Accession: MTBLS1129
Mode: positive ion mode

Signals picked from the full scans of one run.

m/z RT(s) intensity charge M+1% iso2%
691.462 377 3.3e3 - - -
433.234 377 3.2e3 - - -
259.147 378 3.2e3 - - -
494.290 378 2.5e4 2 51 -
513.262 378 5.4e3 2 50 -
390.337 378 5.2e3 1 30 -
685.391 378 4.7e3 1 33 -
664.723 378 3.8e3 - - -
647.435 378 6.7e3 - - -
987.572 378 4.7e3 1 43 -
486.296 378 3.2e3 2 67 -
597.282 379 2.9e4 1 27 5
603.298 379 2.2e4 1 20 -
524.297 379 1.8e4 1 30 95
564.314 379 1.6e4 1 29 -
502.347 379 1.4e4 1 30 -
301.634 379 1.4e4 - - -
991.668 379 1.3e4 1 45 -
518.732 379 1.0e4 - - -
618.247 379 6.6e3 - - -
177.957 379 6.6e3 - - -
765.979 379 5.7e3 2 85 -
259.658 379 5.5e3 2 46 -
105.109 379 4.4e3 - - -
258.643 379 4.4e3 - - -
599.438 379 3.1e3 - - -
302.633 379 3.1e3 - - -
507.322 379 1.5e4 2 68 -
762.979 379 1.2e4 2 83 -
184.073 379 1.1e4 - - -
280.170 379 1.1e4 - - -
289.177 379 8.6e3 2 42 -
557.798 379 7.2e3 2 45 -
602.273 379 7.0e3 - - -
586.305 379 6.5e3 1 35 -
374.188 379 5.1e3 2 34 -
565.781 379 5.0e3 - - -
665.257 379 4.6e3 1 32 -
595.262 379 4.5e3 1 31 -
258.640 379 4.3e3 - - -
619.264 379 4.3e3 - - -
534.789 379 4.3e3 1 30 -
797.474 379 3.4e3 2 96 -
339.289 379 3.4e4 1 18 3
450.356 379 2.3e4 1 26 4
620.690 379 9.2e3 - - -
603.409 379 8.8e3 - - -
318.619 379 7.4e3 - - -
269.643 379 6.2e3 - - -
356.530 379 6.1e3 3 56 -
318.118 379 5.9e3 - - -
641.364 379 5.7e3 1 35 -
475.215 379 5.7e3 - - -
297.146 379 4.2e3 - - -
664.246 379 4.0e3 - - -
570.265 379 3.9e3 - - -
528.314 380 9.1e3 - - -
302.135 380 5.5e3 - - -
366.336 380 2.3e4 1 21 -
544.337 380 2.2e4 1 19 -
576.655 380 1.7e4 - - -
559.382 381 1.5e4 - - -
570.354 381 5.7e3 - - -
280.657 381 1.7e4 2 26 -
606.307 381 4.4e3 - - -
337.271 381 4.0e3 - - -
299.170 381 3.5e3 2 32 -
572.299 381 6.4e3 1 56 -
560.407 381 6.0e3 1 25 -
322.630 381 3.0e3 - - -
515.358 381 2.0e4 - - -
365.135 381 1.9e4 1 19 -
532.618 381 1.4e4 - - -
553.312 381 8.8e3 1 27 -
399.250 382 1.4e4 - - -
471.330 382 2.7e4 - - -
488.583 382 6.4e3 - - -
437.198 382 4.7e3 - - -
472.360 382 1.1e4 1 26 15
509.287 382 7.7e3 1 26 11
516.383 382 7.4e3 1 26 -
272.936 382 5.8e3 - - -
465.260 383 6.4e3 1 20 -
315.180 383 4.5e3 - - -
383.278 383 2.5e4 1 20 -
118.064 383 1.2e4 - - -
184.003 383 7.3e3 - - -
377.209 383 3.9e3 - - -
317.209 383 1.8e4 1 19 -
428.330 383 8.9e3 1 25 -
271.154 383 8.5e3 1 15 -
239.966 383 7.7e3 - - -
356.278 383 5.7e3 1 20 -
405.462 383 5.3e3 - - -
231.907 383 3.6e3 - - -
151.035 383 3.4e3 - - -
627.536 384 3.2e3 - - -
400.546 384 2.2e4 - - -
277.216 384 5.8e3 - - -
435.307 384 5.4e3 2 52 -
530.322 384 3.7e3 - - -
363.249 384 3.0e3 - - -
303.231 384 6.6e3 1 19 -
217.107 384 3.6e3 - - -
422.324 385 1.2e4 1 23 -
408.292 385 5.0e3 1 31 -
270.316 385 3.8e3 - - -
385.189 385 4.0e3 1 26 -
316.230 386 5.3e3 - - -
536.227 386 6.7e3 - - -
301.609 386 6.7e3 2 29 -
305.249 386 4.9e3 - - -
268.636 386 3.9e3 2 32 -
587.159 386 3.4e3 - - -
258.133 386 3.0e3 - - -
260.133 386 1.6e4 2 23 -
480.705 386 1.0e4 - - -
251.642 386 8.4e3 1 20 -
459.245 386 7.5e3 - - -
308.294 386 6.2e3 1 22 -
278.607 386 5.7e3 - - -
268.633 386 4.6e3 2 27 -
586.241 386 4.0e3 - - -
581.252 386 3.8e3 1 25 -
538.222 386 3.0e3 - - -
498.230 387 1.0e4 - - -
539.280 387 4.0e3 2 60 -
512.316 387 3.1e3 2 74 -
520.304 387 2.2e4 2 52 -
470.384 387 6.5e3 - - -
322.632 387 1.3e4 2 37 -
263.237 387 3.2e3 - - -
331.628 387 3.0e3 - - -
623.297 388 9.4e3 1 27 -
289.661 388 8.1e3 - - -
314.642 388 5.8e3 2 41 -
485.264 388 3.4e4 1 17 -
629.313 388 1.7e4 1 23 -
541.329 388 1.5e4 2 60 -
478.276 388 1.5e4 2 43 -
272.666 388 1.4e4 2 41 -
528.363 388 1.2e4 1 20 -
522.890 388 9.5e3 - - -
289.658 388 8.3e3 - - -
284.330 388 7.7e3 - - -
561.310 388 7.1e3 - - -
955.541 388 5.2e3 1 45 -
590.330 388 5.1e3 1 34 19
542.300 388 4.4e3 2 57 -
331.127 388 3.9e3 - - -
644.262 388 3.9e3 - - -
273.667 388 3.2e3 - - -
612.318 388 3.1e3 - - -
499.800 388 1.8e4 2 40 -
782.565 388 7.9e3 1 37 20
725.555 388 6.3e3 1 44 -
497.249 388 5.9e3 2 39 -
997.590 388 5.2e3 1 55 -
184.073 388 4.8e3 - - -
542.305 388 4.5e3 2 56 -
523.885 388 3.5e3 - - -
438.674 389 3.4e4 1 12 -
266.284 389 2.2e4 1 18 -
457.270 389 1.7e4 2 45 -
456.218 389 1.4e4 - - -
474.227 389 9.2e3 - - -
438.790 389 8.9e3 - - -
417.236 389 7.9e3 1 18 -
913.537 389 6.3e3 1 37 -
479.297 389 5.2e3 - - -
491.310 389 5.0e3 2 64 -
177.957 389 4.2e3 - - -
808.582 389 4.2e3 1 44 -
521.327 389 3.9e3 2 47 -
251.149 389 3.7e3 - - -
510.288 389 3.6e3 2 56 -
451.211 389 3.4e3 - - -
518.776 389 3.3e3 - - -
506.283 389 1.9e4 1 29 16
562.245 389 1.9e4 1 20 -
420.287 389 7.7e3 - - -
539.239 389 6.7e3 - - -
257.601 389 6.7e3 - - -
913.529 389 6.3e3 1 36 -
494.218 389 6.1e3 1 37 40
247.630 389 4.9e3 2 23 -
364.262 389 4.4e3 1 22 -
547.281 389 4.0e3 - - -
476.745 389 3.3e3 - - -
260.658 389 2.1e4 - - -
300.601 389 3.0e3 - - -
426.566 390 3.4e4 1 5 -
281.628 390 8.5e3 2 31 -
372.346 390 6.8e3 - - -
566.314 390 4.5e3 1 27 -
448.340 390 1.6e4 - - -
400.304 390 4.5e3 1 27 -
389.265 390 4.2e3 - - -
530.323 390 1.7e4 1 25 -
564.299 390 4.0e3 1 29 -
